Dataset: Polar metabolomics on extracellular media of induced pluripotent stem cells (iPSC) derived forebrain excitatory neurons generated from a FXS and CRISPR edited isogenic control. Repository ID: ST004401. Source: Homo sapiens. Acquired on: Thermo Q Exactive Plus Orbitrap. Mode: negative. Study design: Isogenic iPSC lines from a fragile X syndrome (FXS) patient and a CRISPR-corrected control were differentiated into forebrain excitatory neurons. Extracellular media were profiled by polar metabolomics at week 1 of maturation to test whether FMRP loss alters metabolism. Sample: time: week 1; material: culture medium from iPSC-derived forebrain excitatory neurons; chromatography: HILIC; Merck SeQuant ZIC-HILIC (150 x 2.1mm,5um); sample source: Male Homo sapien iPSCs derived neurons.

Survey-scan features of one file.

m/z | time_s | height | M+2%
148.051 | 296 | 1.0e6 | -
130.040 | 296 | 9.1e5 | -
130.086 | 296 | 5.8e5 | -
206.082 | 296 | 4.9e5 | -
214.073 | 296 | 4.1e5 | -
148.048 | 296 | 3.8e5 | -
165.068 | 296 | 3.6e5 | -
196.062 | 296 | 2.9e5 | -
216.089 | 296 | 2.9e5 | -
237.124 | 297 | 1.1e6 | -
351.133 | 297 | 9.7e5 | -
249.049 | 297 | 3.6e5 | -
106.040 | 300 | 8.4e6 | -
164.080 | 300 | 3.7e5 | -
89.023 | 304 | 2.8e6 | -
328.046 | 306 | 1.2e6 | -
292.141 | 307 | 4.9e5 | -
166.053 | 309 | 9.5e5 | -
135.030 | 309 | 3.1e5 | -
89.023 | 314 | 1.9e7 | -
106.040 | 317 | 9.1e6 | -
132.056 | 317 | 2.5e6 | -
91.029 | 317 | 1.1e6 | -
136.051 | 317 | 6.9e5 | -
147.067 | 317 | 5.2e5 | -
94.979 | 319 | 1.3e6 | -
93.033 | 320 | 5.6e5 | -
146.965 | 322 | 1.1e6 | -
130.040 | 323 | 5.8e5 | -
209.949 | 324 | 8.9e5 | -
322.069 | 324 | 7.1e5 | 6
132.056 | 326 | 2.2e6 | -
133.051 | 326 | 7.0e5 | -
136.051 | 326 | 5.5e5 | -
80.964 | 330 | 4.2e5 | -
145.051 | 332 | 2.2e6 | -
92.024 | 332 | 7.8e5 | -
90.008 | 332 | 5.6e5 | -
134.046 | 332 | 5.2e5 | -
107.024 | 332 | 5.0e5 | -
237.054 | 334 | 3.7e5 | -
122.975 | 336 | 1.2e6 | -
145.051 | 337 | 1.1e6 | -
79.955 | 339 | 1.4e6 | -
240.090 | 339 | 1.2e6 | -
236.977 | 339 | 4.6e5 | -
238.089 | 340 | 1.6e6 | -
114.055 | 340 | 3.7e5 | -
130.094 | 340 | 3.1e5 | -
237.091 | 340 | 2.8e8 | 4
475.191 | 342 | 2.3e7 | 8
128.034 | 342 | 7.9e6 | -
83.024 | 342 | 1.6e6 | -
122.975 | 342 | 1.3e6 | -
259.073 | 342 | 7.5e5 | -
80.964 | 342 | 4.2e5 | -
237.082 | 343 | 2.4e6 | -
79.955 | 343 | 1.5e6 | -
130.093 | 343 | 5.0e5 | -
236.973 | 343 | 4.7e5 | -
237.206 | 343 | 4.4e5 | -
237.075 | 343 | 7.9e5 | -
235.076 | 343 | 7.7e5 | -
131.090 | 344 | 9.2e6 | -
237.129 | 344 | 3.2e5 | -
130.086 | 346 | 1.4e8 | -
148.043 | 346 | 9.1e5 | -
129.038 | 346 | 5.2e5 | -
76.969 | 346 | 4.5e5 | -
237.057 | 346 | 4.1e5 | -
137.103 | 346 | 4.1e5 | -
237.068 | 346 | 3.8e5 | -
93.033 | 347 | 5.7e5 | -
91.029 | 349 | 9.8e5 | -
122.975 | 349 | 8.4e5 | -
90.008 | 349 | 6.5e5 | -
93.008 | 349 | 3.6e5 | -
131.035 | 350 | 1.6e6 | -
121.051 | 350 | 1.2e6 | -
130.040 | 350 | 1.1e6 | -
120.056 | 350 | 9.5e5 | -
146.071 | 350 | 4.0e5 | -
213.089 | 350 | 3.5e5 | -
184.062 | 350 | 3.1e5 | -
185.083 | 350 | 2.9e5 | -
148.043 | 351 | 2.6e6 | -
203.082 | 354 | 1.4e7 | -
116.049 | 354 | 3.2e5 | -
497.173 | 357 | 3.4e6 | 8
516.224 | 357 | 8.5e5 | 4
411.057 | 357 | 3.8e5 | 10
83.024 | 360 | 1.5e6 | -
130.040 | 360 | 6.2e5 | -
81.044 | 360 | 5.2e5 | -
108.019 | 360 | 3.8e5 | -
463.164 | 360 | 5.3e5 | 4
107.035 | 361 | 4.3e6 | -
132.056 | 361 | 2.0e6 | -
145.051 | 361 | 1.9e6 | -
109.040 | 361 | 1.7e6 | -
91.029 | 361 | 1.0e6 | -
322.069 | 361 | 8.0e5 | 5
92.024 | 361 | 6.9e5 | -
122.035 | 361 | 6.7e5 | -
136.051 | 361 | 5.7e5 | -
147.067 | 361 | 4.8e5 | -
114.055 | 361 | 4.5e5 | -
162.066 | 361 | 3.6e5 | -
121.040 | 361 | 3.2e5 | -
110.035 | 361 | 3.1e5 | -
106.040 | 363 | 7.3e6 | -
131.035 | 363 | 1.3e6 | 18
163.062 | 363 | 6.0e5 | -
150.066 | 363 | 5.2e5 | -
175.062 | 363 | 4.8e5 | -
134.046 | 363 | 4.2e5 | -
173.046 | 363 | 3.3e5 | -
210.078 | 363 | 3.1e5 | -
173.082 | 363 | 3.0e5 | -
137.035 | 364 | 3.9e5 | -
225.064 | 364 | 2.9e5 | -
278.125 | 366 | 1.2e6 | -
158.081 | 366 | 5.5e5 | -
106.040 | 377 | 7.4e6 | -
132.056 | 377 | 1.9e6 | -
145.051 | 377 | 1.8e6 | 3
91.029 | 377 | 8.9e5 | -
120.056 | 377 | 7.5e5 | -
134.046 | 377 | 3.8e5 | -
136.051 | 379 | 5.6e5 | -
82.040 | 379 | 4.1e5 | -
166.053 | 380 | 1.0e6 | -
174.076 | 380 | 4.2e5 | -
106.040 | 382 | 5.8e6 | -
172.957 | 382 | 4.2e5 | -
122.975 | 385 | 6.9e5 | -
106.040 | 389 | 6.7e6 | -
107.035 | 389 | 3.2e6 | -
80.964 | 389 | 4.7e5 | -
116.066 | 390 | 4.0e5 | -
322.069 | 392 | 3.1e5 | -
116.071 | 395 | 7.9e7 | -
117.074 | 395 | 4.4e6 | -
132.056 | 397 | 1.7e6 | -
80.964 | 397 | 5.1e5 | -
107.035 | 399 | 3.9e6 | -
145.051 | 399 | 1.6e6 | -
131.035 | 399 | 1.1e6 | -
91.029 | 399 | 8.7e5 | -
120.056 | 399 | 6.9e5 | -
128.071 | 399 | 6.0e5 | -
134.046 | 399 | 4.6e5 | -
172.061 | 400 | 3.3e6 | -
122.975 | 403 | 9.1e5 | -
83.024 | 403 | 8.6e5 | -
340.104 | 403 | 7.5e5 | -
306.120 | 403 | 1.1e6 | -
76.969 | 405 | 7.4e5 | -
93.033 | 405 | 5.1e5 | -
134.046 | 405 | 4.6e5 | -
169.097 | 405 | 4.0e5 | -
152.001 | 405 | 3.7e5 | -
106.040 | 407 | 6.0e6 | -
132.056 | 407 | 1.6e6 | -
145.051 | 407 | 1.3e6 | -
114.050 | 407 | 5.3e5 | -
90.008 | 407 | 5.3e5 | -
105.045 | 407 | 4.8e5 | -
81.044 | 407 | 3.7e5 | -
150.066 | 407 | 3.7e5 | -
114.049 | 407 | 3.7e5 | -
147.067 | 407 | 3.6e5 | -
170.996 | 407 | 3.4e5 | -
204.089 | 407 | 3.3e5 | -
160.051 | 407 | 2.8e5 | -
94.979 | 409 | 2.9e6 | -
237.124 | 409 | 8.2e5 | 1
106.980 | 409 | 4.0e5 | -
114.055 | 410 | 9.7e7 | -
115.058 | 410 | 5.6e6 | -
202.048 | 410 | 4.6e5 | -
105.018 | 410 | 3.0e5 | -
383.123 | 412 | 7.8e5 | 2
112.039 | 412 | 3.4e5 | -
180.066 | 413 | 9.9e6 | 1
186.086 | 413 | 3.8e5 | -
301.077 | 414 | 8.0e5 | -
419.155 | 414 | 5.6e5 | -
198.088 | 414 | 5.3e5 | -
154.098 | 414 | 3.2e5 | -
217.096 | 414 | 2.8e5 | -
216.099 | 416 | 2.7e7 | 1
130.040 | 416 | 6.2e5 | -
107.035 | 417 | 3.0e6 | -
105.045 | 417 | 4.5e5 | -
136.050 | 417 | 4.4e5 | -
455.188 | 419 | 7.7e5 | -
121.028 | 419 | 2.8e5 | -
80.964 | 420 | 4.3e5 | -
135.029 | 422 | 4.5e5 | -
238.081 | 425 | 3.5e5 | -
83.024 | 429 | 8.2e5 | -
91.029 | 429 | 7.0e5 | -
136.051 | 429 | 3.8e5 | -
94.979 | 430 | 2.2e6 | -
93.033 | 432 | 5.1e5 | -
172.957 | 432 | 3.9e5 | -
135.029 | 433 | 2.1e6 | -
166.053 | 433 | 8.5e5 | -
132.056 | 437 | 1.1e6 | -
130.086 | 442 | 5.2e6 | -
118.040 | 442 | 7.1e5 | -
111.019 | 442 | 3.0e5 | -
96.968 | 443 | 4.3e5 | -
80.915 | 446 | 6.5e5 | -
78.918 | 446 | 6.2e5 | -
134.046 | 446 | 3.7e5 | -
165.040 | 448 | 3.2e5 | -
293.176 | 448 | 2.8e5 | -
167.833 | 449 | 4.7e5 | -
208.934 | 451 | 1.6e6 | -
210.931 | 451 | 7.0e5 | -
312.909 | 451 | 3.2e5 | 49
378.152 | 452 | 1.9e6 | 3
286.912 | 452 | 8.4e5 | -
292.104 | 453 | 8.1e6 | 2
80.964 | 453 | 4.6e5 | -
128.891 | 455 | 3.3e6 | -
162.842 | 455 | 1.8e6 | -
92.927 | 455 | 1.6e6 | -
164.839 | 455 | 1.6e6 | -
165.836 | 455 | 1.5e6 | -
163.839 | 455 | 1.4e6 | -
232.924 | 455 | 9.3e5 | -
166.834 | 455 | 6.7e5 | -
144.869 | 455 | 4.4e5 | -
288.909 | 455 | 3.3e5 | -
168.831 | 455 | 2.9e5 | -
130.888 | 456 | 3.8e6 | 41
96.968 | 456 | 1.7e6 | -
94.924 | 456 | 1.2e6 | -
98.966 | 456 | 7.4e5 | -
146.866 | 456 | 4.8e5 | -
285.046 | 458 | 9.7e5 | 3
130.040 | 458 | 5.5e5 | -
379.115 | 458 | 2.9e5 | 3
207.068 | 459 | 3.7e5 | -
280.104 | 459 | 6.4e6 | 2
236.077 | 459 | 3.2e5 | -
217.048 | 461 | 1.7e7 | 36
181.071 | 461 | 3.1e6 | 1
160.061 | 461 | 2.1e6 | -
80.964 | 461 | 4.4e5 | -
250.093 | 461 | 3.7e5 | -
132.867 | 461 | 2.9e5 | -
134.894 | 462 | 4.8e5 | -
215.032 | 469 | 1.1e7 | 34
107.035 | 469 | 2.4e6 | -
91.029 | 469 | 6.7e5 | -
176.009 | 469 | 4.1e5 | -
369.121 | 469 | 3.6e5 | -
72.008 | 471 | 3.3e5 | -
300.130 | 471 | 5.0e5 | 1
83.024 | 472 | 6.1e5 | -
130.086 | 474 | 4.8e6 | -
118.050 | 475 | 4.8e7 | -
298.115 | 477 | 8.8e6 | 2
74.023 | 477 | 3.4e6 | -
259.091 | 477 | 2.4e6 | -
306.100 | 477 | 5.9e5 | -
76.969 | 477 | 5.6e5 | -
203.028 | 477 | 3.4e5 | -
290.088 | 478 | 3.0e5 | -
131.035 | 479 | 1.1e6 | -
165.040 | 479 | 8.0e5 | -
122.035 | 482 | 5.0e5 | -
82.028 | 482 | 4.6e5 | -
108.019 | 482 | 3.3e5 | -
295.103 | 482 | 2.9e5 | -
116.071 | 484 | 3.4e6 | -
107.035 | 484 | 3.0e6 | -
88.039 | 484 | 2.8e6 | -
132.056 | 484 | 1.5e6 | -
109.040 | 484 | 1.3e6 | -
145.051 | 484 | 1.2e6 | 4
83.024 | 484 | 8.5e5 | -
91.029 | 484 | 7.2e5 | -
121.051 | 484 | 6.6e5 | -
130.040 | 484 | 5.4e5 | -
136.051 | 484 | 4.8e5 | -
120.056 | 484 | 4.7e5 | -
150.066 | 484 | 3.6e5 | -
130.050 | 485 | 2.4e6 | -
310.115 | 485 | 7.2e5 | -
88.039 | 488 | 3.1e6 | -
94.979 | 488 | 2.1e6 | -
334.126 | 488 | 3.2e5 | 1
154.061 | 489 | 1.5e7 | -
367.105 | 489 | 3.4e6 | 3
179.055 | 489 | 1.0e6 | -
366.109 | 489 | 8.8e5 | -
71.012 | 489 | 4.7e5 | -
127.050 | 489 | 3.1e5 | -
93.045 | 489 | 3.0e5 | -
176.043 | 489 | 2.9e5 | -
307.115 | 490 | 3.8e5 | -
89.023 | 491 | 1.2e6 | -
161.045 | 491 | 1.0e6 | -
113.023 | 491 | 9.9e5 | -
101.023 | 491 | 5.2e5 | -
107.035 | 494 | 1.5e6 | -
85.028 | 494 | 3.3e5 | -
121.028 | 494 | 3.0e5 | -
113.023 | 495 | 1.1e6 | -
325.126 | 495 | 9.3e5 | 2
131.045 | 495 | 2.9e5 | -
145.061 | 497 | 1.5e7 | -
127.050 | 497 | 1.3e6 | -
124.006 | 497 | 1.1e6 | -
322.114 | 497 | 6.6e5 | 2
83.024 | 497 | 5.4e5 | -
193.035 | 498 | 9.6e6 | 1
94.979 | 498 | 2.0e6 | -
313.113 | 498 | 8.4e5 | 1
93.033 | 498 | 5.1e5 | -
167.043 | 498 | 3.8e5 | -
175.024 | 498 | 3.7e5 | -
131.035 | 500 | 4.6e5 | -
120.056 | 500 | 3.5e5 | -
128.034 | 502 | 1.3e6 | 23
131.035 | 504 | 5.5e5 | -
91.029 | 504 | 4.5e5 | -
146.045 | 504 | 4.4e5 | -
266.088 | 505 | 1.1e6 | -
487.179 | 506 | 1.2e6 | 4
131.045 | 507 | 9.6e5 | -
80.964 | 507 | 4.1e5 | -
341.109 | 508 | 1.4e6 | 3
496.179 | 508 | 1.0e6 | 5
473.163 | 508 | 3.7e5 | 6
91.029 | 510 | 3.6e5 | -
404.105 | 511 | 3.8e5 | 4
104.034 | 515 | 2.8e6 | -
80.964 | 517 | 3.6e5 | -
114.055 | 518 | 1.8e6 | -
118.050 | 518 | 9.2e5 | -
446.152 | 519 | 6.6e5 | 4
136.051 | 520 | 2.8e5 | -
94.979 | 521 | 2.3e6 | -
104.034 | 524 | 1.3e7 | -
189.012 | 524 | 4.6e5 | -
231.060 | 526 | 2.1e6 | -
74.023 | 526 | 1.9e6 | -
281.087 | 526 | 1.2e6 | 1
151.062 | 526 | 5.9e5 | -
174.040 | 529 | 4.8e5 | -
94.979 | 531 | 2.3e6 | -
106.040 | 533 | 3.6e6 | -
107.035 | 533 | 2.1e6 | -
131.035 | 533 | 6.1e5 | -
83.024 | 533 | 5.8e5 | -
121.051 | 533 | 4.7e5 | -
91.029 | 533 | 4.7e5 | -
136.051 | 533 | 4.2e5 | -
120.056 | 533 | 3.8e5 | -
80.964 | 533 | 3.6e5 | -
130.040 | 533 | 3.5e5 | -
116.071 | 534 | 3.4e6 | -
93.033 | 536 | 5.0e5 | -
136.043 | 536 | 3.6e5 | -
132.056 | 537 | 7.4e5 | -
76.969 | 540 | 5.4e5 | -
80.964 | 540 | 3.3e5 | -
112.039 | 546 | 4.6e5 | -
90.970 | 546 | 3.2e5 | -
91.029 | 547 | 4.6e5 | -
294.083 | 549 | 1.0e6 | 4
172.957 | 549 | 4.0e5 | -
112.039 | 550 | 5.7e5 | -
87.007 | 550 | 3.1e5 | -
132.056 | 552 | 1.0e6 | -
136.051 | 552 | 3.8e5 | -
392.132 | 560 | 3.0e5 | -
103.002 | 562 | 3.1e5 | -
130.086 | 568 | 3.5e6 | -
91.029 | 568 | 3.7e5 | -
80.964 | 569 | 3.3e5 | -
71.012 | 572 | 3.7e5 | -
193.025 | 572 | 3.6e5 | -
132.056 | 574 | 1.2e6 | -
83.024 | 574 | 1.0e6 | -
122.035 | 574 | 5.9e5 | -
72.992 | 574 | 5.8e5 | -
136.050 | 574 | 4.8e5 | -
90.008 | 574 | 4.6e5 | -
82.028 | 574 | 4.4e5 | -
81.044 | 574 | 3.4e5 | -
111.019 | 574 | 3.1e5 | -
603.091 | 575 | 6.7e5 | -
118.040 | 575 | 4.9e5 | -
